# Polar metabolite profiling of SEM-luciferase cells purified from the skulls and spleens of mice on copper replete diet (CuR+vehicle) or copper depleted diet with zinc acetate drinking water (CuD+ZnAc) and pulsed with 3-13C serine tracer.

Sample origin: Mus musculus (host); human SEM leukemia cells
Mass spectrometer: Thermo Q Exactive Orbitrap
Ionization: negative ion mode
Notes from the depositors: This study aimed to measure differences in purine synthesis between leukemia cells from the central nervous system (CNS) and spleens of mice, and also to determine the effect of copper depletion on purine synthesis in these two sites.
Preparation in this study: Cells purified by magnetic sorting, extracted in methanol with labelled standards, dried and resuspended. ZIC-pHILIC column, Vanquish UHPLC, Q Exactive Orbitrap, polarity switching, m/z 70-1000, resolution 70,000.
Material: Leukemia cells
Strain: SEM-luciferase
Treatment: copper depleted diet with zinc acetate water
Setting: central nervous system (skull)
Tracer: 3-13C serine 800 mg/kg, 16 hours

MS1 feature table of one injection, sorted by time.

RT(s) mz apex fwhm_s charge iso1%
149 188.093 2.0e6 16 - -
149 449.971 1.0e6 32 - -
149 151.040 8.5e5 15 - -
149 415.009 6.9e5 21 - -
149 222.971 4.4e5 31 - -
149 236.106 3.9e5 10 - -
149 765.576 3.6e5 36 - -
149 178.977 3.1e5 23 - -
149 284.957 3.0e5 23 - -
149 371.018 2.5e5 10 - -
149 95.986 2.4e5 18 - -
150 873.610 3.0e5 15 - -
151 138.986 4.4e6 7 - -
151 115.040 3.6e6 13 - -
151 128.009 9.2e5 11 - -
151 413.944 5.7e5 24 - -
151 127.077 3.6e5 15 - -
151 493.122 2.4e5 13 - -
153 130.018 5.7e5 33 - -
153 310.004 4.9e5 11 - -
153 262.975 4.8e5 16 - -
153 173.082 3.7e5 21 - -
153 151.001 3.2e5 24 - -
153 298.142 2.6e5 5 - -
153 91.717 2.5e5 28 - -
154 178.985 1.5e6 28 - -
154 91.022 1.4e6 13 - -
154 179.992 1.3e6 45 - -
154 178.052 6.8e5 14 - -
154 149.994 6.1e5 31 - -
154 122.995 5.5e5 25 - -
154 447.005 4.8e5 20 - -
154 446.999 3.4e5 7 - -
154 218.985 2.5e5 15 - -
155 397.949 3.4e6 20 - -
155 157.051 6.4e5 21 - -
155 158.083 6.3e5 25 - -
155 179.977 5.2e5 21 - -
155 133.995 4.0e5 33 - -
155 116.014 3.5e5 8 - -
155 199.961 3.2e5 16 - -
155 154.967 3.2e5 6 - -
155 94.006 2.5e5 8 - -
156 106.041 2.8e6 8 - -
156 179.989 1.2e6 38 - -
156 186.114 9.4e5 21 - -
156 209.003 8.7e5 9 - -
156 137.036 6.7e5 47 - -
156 156.959 6.4e5 6 - -
156 173.018 5.4e5 31 - -
156 384.964 5.0e5 10 - -
156 113.025 4.1e5 18 - -
156 306.966 3.5e5 26 - -
156 275.105 3.4e5 16 - -
157 114.968 1.2e6 7 - -
157 83.025 1.0e6 118 - -
157 288.110 7.8e5 16 - -
157 138.002 7.1e5 18 - -
157 81.046 5.7e5 14 - -
157 91.030 4.7e5 42 - -
157 138.990 3.9e5 30 - -
157 129.031 2.7e5 28 - -
157 123.045 2.3e5 8 - -
158 121.983 7.9e5 36 - -
158 368.967 7.9e5 15 - -
158 533.993 5.5e5 13 - -
158 159.067 5.2e5 16 - -
158 590.962 2.9e5 6 - -
159 83.014 2.5e6 9 - -
159 178.985 1.6e6 23 - -
159 480.893 4.6e5 7 - -
159 98.025 3.6e5 22 - -
161 150.990 3.2e6 44 - -
161 322.981 1.4e6 15 1 20
161 200.003 5.9e5 16 - -
161 145.015 4.6e5 7 - -
161 183.013 4.5e5 130 - -
161 84.009 3.5e5 32 - -
162 178.986 1.3e6 10 - -
162 399.944 5.1e5 17 - -
162 118.030 4.6e5 23 - -
162 165.989 3.6e5 14 - -
162 293.140 3.5e5 9 - -
163 442.934 1.4e6 16 - -
163 133.017 5.5e5 18 - -
163 196.007 4.3e5 29 - -
163 91.717 4.1e5 8 - -
164 168.967 1.5e6 26 - -
164 179.003 1.1e6 22 - -
164 425.997 8.2e5 10 - -
165 260.923 2.3e6 29 - -
165 165.997 9.5e5 37 - -
165 237.078 4.0e5 10 - -
165 132.930 3.4e5 17 - -
166 117.056 2.5e6 20 - -
166 216.934 1.7e6 14 - -
166 176.039 1.2e6 18 - -
166 332.007 8.3e5 7 - -
166 135.003 7.5e5 32 - -
166 488.913 7.5e5 6 - -
166 96.978 6.5e5 7 - -
166 101.036 3.4e5 34 - -
168 366.980 3.5e6 16 - -
168 151.964 3.5e6 23 - -
168 202.109 1.8e6 17 - -
168 111.986 1.6e6 7 - -
168 169.988 1.5e6 5 - -
168 392.987 1.2e6 17 - -
168 849.613 8.8e5 51 - -
168 223.981 5.1e5 30 - -
168 151.994 5.1e5 30 - -
169 92.014 3.1e6 11 - -
169 127.972 1.9e6 17 - -
169 180.996 1.2e6 30 - -
169 187.961 1.1e6 13 - -
169 96.999 9.2e5 41 - -
169 153.989 7.7e5 13 - -
169 96.009 6.0e5 33 - -
169 174.998 4.3e5 22 - -
170 128.964 3.7e6 25 - -
170 430.930 2.1e6 13 - -
170 302.968 1.6e6 11 - -
170 287.998 1.2e6 15 - -
170 130.932 6.2e5 38 - -
170 258.978 6.1e5 13 - -
171 340.955 3.6e6 24 - -
171 367.972 3.1e6 20 - -
171 448.921 2.8e6 14 - -
171 854.889 2.7e6 15 1 41
171 187.949 1.6e6 18 - -
171 137.978 1.3e6 11 - -
171 293.954 1.2e6 13 - -
171 121.041 1.2e6 8 - -
171 152.983 8.4e5 7 - -
171 127.968 8.2e5 10 - -
171 99.009 8.1e5 41 - -
171 106.736 7.8e5 9 - -
172 167.989 4.4e6 21 - -
172 141.956 4.0e6 19 - -
172 261.959 3.8e6 18 - -
172 95.014 2.9e6 29 - -
172 199.949 2.2e6 21 - -
172 276.981 1.9e6 13 - -
172 290.980 1.6e6 13 - -
172 404.931 1.2e6 7 - -
172 335.948 9.1e5 10 - -
172 87.009 8.4e5 10 - -
172 156.980 7.5e5 8 - -
172 592.755 7.2e5 10 - -
172 308.960 6.9e5 9 - -
173 150.986 4.1e6 22 - -
173 108.976 3.9e6 23 - -
173 138.969 3.5e6 36 - -
173 155.963 1.8e6 19 - -
173 183.972 1.1e6 9 - -
174 190.970 2.3e6 14 - -
174 320.974 2.2e6 13 - -
174 139.964 2.2e6 11 - -
174 143.959 1.8e6 10 - -
174 79.019 1.5e6 16 - -
174 109.987 1.4e6 18 - -
174 321.966 1.2e6 8 - -
176 339.962 3.3e6 18 - -
176 275.988 2.3e6 17 - -
176 125.012 2.3e6 18 - -
176 619.961 1.5e6 7 - -
176 231.955 1.5e6 13 - -
176 80.981 1.4e6 15 - -
176 83.991 1.4e6 10 - -
176 107.014 1.3e6 11 - -
176 87.045 1.2e6 11 - -
176 81.988 1.0e6 8 - -
176 105.976 8.7e5 14 - -
177 123.991 8.5e5 9 - -
178 823.918 4.5e6 34 1 83
178 120.009 2.3e6 47 - -
179 108.994 2.0e6 16 - -
180 412.957 3.0e6 15 - -
180 626.116 2.6e6 8 - -
180 126.990 1.2e6 10 - -
180 70.996 1.0e6 9 - -
182 171.997 2.5e6 11 - -
182 185.961 1.8e6 19 - -
182 214.996 1.7e6 7 - -
184 111.986 3.1e6 33 - -
184 844.898 1.8e6 14 - -
184 219.983 1.8e6 5 - -
184 151.994 1.6e6 13 - -
185 618.958 3.3e6 23 - -
185 84.976 3.0e6 72 - -
185 261.991 2.9e6 13 - -
185 278.985 2.0e6 8 - -
186 262.984 3.4e6 9 - -
186 108.995 1.9e6 7 - -
187 394.758 2.8e6 15 - -
188 184.023 3.3e6 15 - -
188 189.980 2.7e6 23 - -
189 154.994 2.5e6 23 - -
189 105.022 2.0e6 30 - -
189 230.995 2.0e6 30 - -
190 98.991 3.2e6 24 - -
190 217.982 3.0e6 45 - -
190 110.993 2.8e6 16 - -
190 589.777 2.3e6 8 - -
192 576.770 3.5e6 18 - -
193 92.998 3.1e6 67 - -
194 243.986 3.5e6 38 - -
194 111.991 2.4e6 21 - -
195 91.717 3.6e6 21 - -
195 218.975 2.8e6 19 - -
195 170.992 2.7e6 32 - -
195 286.973 2.0e6 17 - -
196 153.989 2.9e6 36 - -
196 174.015 2.1e6 10 - -
196 215.988 2.0e6 9 - -
197 138.992 4.0e6 13 - -
197 241.975 3.3e6 36 - -
198 192.979 3.0e6 25 - -
201 109.983 3.5e6 49 - -
202 259.971 4.2e6 29 - -
203 201.997 2.0e6 7 - -
204 168.046 3.6e6 60 - -
204 219.983 3.0e6 64 - -
204 108.994 1.9e6 13 - -
205 395.176 4.0e6 36 - -
207 91.717 3.6e6 21 - -
208 154.004 3.7e6 31 - -
208 214.996 3.3e6 23 - -
208 156.002 2.9e6 26 - -
209 94.996 3.8e6 36 - -
209 233.977 3.5e6 34 - -
210 395.181 4.3e6 38 - -
211 95.014 2.8e6 22 - -
212 394.917 3.2e6 9 - -
213 394.925 4.3e6 44 - -
213 394.759 3.3e6 16 - -
213 178.988 2.7e6 28 - -
215 189.980 2.5e6 11 - -
218 790.972 3.7e6 9 - -
218 618.957 3.0e6 8 - -
219 138.969 3.0e6 15 - -
220 262.984 3.1e6 17 - -
221 220.974 3.8e6 39 - -
221 176.984 3.4e6 16 - -
221 416.948 2.8e6 23 - -
223 156.996 2.3e6 21 - -
224 173.007 3.9e6 91 - -
224 189.980 3.6e6 7 - -
226 229.017 3.6e6 48 - -
226 108.976 2.8e6 13 - -
227 236.969 4.4e6 91 - -
228 395.008 3.6e6 8 - -
228 237.977 2.0e6 10 - -
229 261.990 3.1e6 15 - -
229 170.992 2.8e6 15 - -
231 138.992 4.2e6 9 - -
231 262.989 4.0e6 14 - -
231 120.999 3.7e6 38 - -
232 394.925 4.5e6 10 - -
232 178.988 3.3e6 28 - -
234 232.986 3.7e6 78 - -
234 302.015 2.3e6 13 - -
234 246.970 1.8e6 9 - -
235 212.018 4.2e6 57 - -
235 94.996 3.8e6 10 - -
235 218.990 3.5e6 23 - -
235 310.978 2.4e6 8 - -
235 247.978 2.0e6 8 - -
236 154.004 3.9e6 17 - -
236 259.964 2.5e6 10 - -
236 109.983 2.4e6 14 - -
237 258.999 3.7e6 16 - -
237 153.989 3.0e6 85 - -
239 490.128 3.0e6 9 - -
239 156.001 2.6e6 19 - -
240 189.980 3.5e6 8 - -
242 243.985 2.7e6 22 - -
242 230.996 2.0e6 6 - -
243 427.941 3.0e6 14 - -
244 233.977 3.9e6 40 - -
244 94.996 2.2e6 8 - -
246 394.917 3.1e6 19 - -
246 201.997 3.0e6 14 - -
246 135.030 2.5e6 16 - -
248 262.989 3.8e6 32 - -
248 395.181 3.6e6 13 - -
248 92.998 3.4e6 25 - -
248 78.906 2.2e6 87 - -
249 147.015 2.0e6 7 - -
250 91.717 3.7e6 61 - -
251 88.107 3.3e6 73 - -
254 88.217 1.5e6 23 - -
256 84.976 3.1e6 8 - -
256 88.108 2.5e6 32 - -
257 246.971 1.9e6 7 - -
258 176.984 2.7e6 31 - -
258 94.996 2.4e6 16 - -
262 247.978 3.8e6 23 - -
262 88.105 3.7e6 70 - -
262 139.023 3.2e6 58 - -
262 192.979 2.7e6 23 - -
262 156.001 2.2e6 11 - -
263 109.983 2.5e6 6 - -
264 243.985 3.6e6 14 - -
265 168.046 3.8e6 22 - -
265 228.008 2.8e6 21 - -
265 111.987 2.2e6 9 - -
266 219.983 3.1e6 14 - -
266 194.012 2.9e6 25 - -
266 141.985 1.7e6 11 - -
267 220.974 3.0e6 16 - -
267 241.975 2.9e6 17 - -
267 84.976 2.6e6 15 - -
267 394.910 2.6e6 9 - -
267 174.015 2.3e6 9 - -
268 178.988 2.5e6 11 - -
270 154.997 4.4e6 10 - -
270 212.018 3.5e6 17 - -
270 189.980 3.1e6 28 - -
270 154.004 2.9e6 9 - -
270 395.182 2.7e6 11 - -
271 103.040 3.5e6 46 - -
271 276.017 2.7e6 14 - -
271 98.991 2.6e6 14 - -
271 142.964 2.2e6 14 - -
271 138.969 1.9e6 13 - -
273 164.072 3.5e6 49 - -
273 138.992 3.1e6 6 - -
273 343.968 1.8e6 52 - -
273 147.015 1.4e6 10 - -
274 257.956 2.6e6 9 - -
274 226.019 2.2e6 9 - -
275 167.005 3.3e6 6 - -
275 258.012 2.3e6 9 - -
275 297.154 1.9e6 31 - -
275 394.917 1.8e6 5 - -
275 126.968 1.8e6 38 - -
276 153.993 4.5e6 11 - -
276 136.004 9.7e5 24 - -
278 228.952 3.3e6 18 - -
278 94.981 2.8e6 25 - -
278 292.965 2.3e6 14 - -
278 350.954 1.3e6 5 - -
278 99.009 1.3e6 33 - -
279 576.770 1.1e6 15 - -
279 911.020 1.0e6 15 - -
280 245.040 2.3e6 13 - -
280 319.004 1.6e6 18 - -
280 134.048 1.4e6 8 - -
281 242.177 1.7e6 13 - -
281 111.991 1.1e6 9 - -
281 145.014 8.1e5 8 - -
282 178.073 1.2e6 11 - -
282 136.994 1.2e6 10 - -
282 157.124 9.9e5 17 - -
282 109.983 8.1e5 15 - -
283 138.002 3.2e6 32 - -
283 116.072 2.5e6 18 - -
283 123.009 2.1e6 18 - -
283 258.008 1.4e6 7 - -
283 154.004 1.3e6 18 - -
283 140.991 1.0e6 17 - -
284 618.958 1.7e6 23 - -
284 214.996 1.2e6 10 - -
284 91.718 9.3e5 8 - -
284 108.000 8.9e5 22 - -
284 195.004 8.8e5 8 - -
286 340.205 8.6e5 14 - -
287 222.983 2.2e6 31 - -
287 218.104 1.2e6 30 - -
287 142.999 1.2e6 13 - -
288 258.094 2.8e6 15 - -
289 167.005 1.1e6 11 - -
290 339.201 3.8e6 24 - -
290 721.161 1.9e6 77 1 43
290 226.010 1.8e6 17 - -
291 258.005 1.6e6 18 - -
291 395.997 1.4e6 11 - -
291 372.959 1.4e6 54 - -
291 71.014 5.3e5 11 - -
292 760.970 2.1e6 94 - -
292 122.007 8.3e5 11 - -
294 123.999 4.5e6 24 - -
294 428.934 2.3e6 72 - -
294 106.041 1.5e6 14 - -
294 828.899 1.2e6 15 - -
294 156.002 1.0e6 29 - -
294 259.964 9.9e5 14 - -
294 138.969 9.2e5 9 - -
294 316.041 7.2e5 9 - -
296 90.028 3.4e6 67 - -
296 150.040 1.1e6 18 - -
296 196.041 7.3e5 11 - -
297 189.980 1.2e6 13 - -
297 212.003 8.2e5 29 - -
298 170.980 8.0e5 10 - -
299 625.952 8.3e5 6 - -
299 129.039 8.1e5 14 - -
299 152.985 7.1e5 54 - -
299 84.976 5.5e5 11 - -
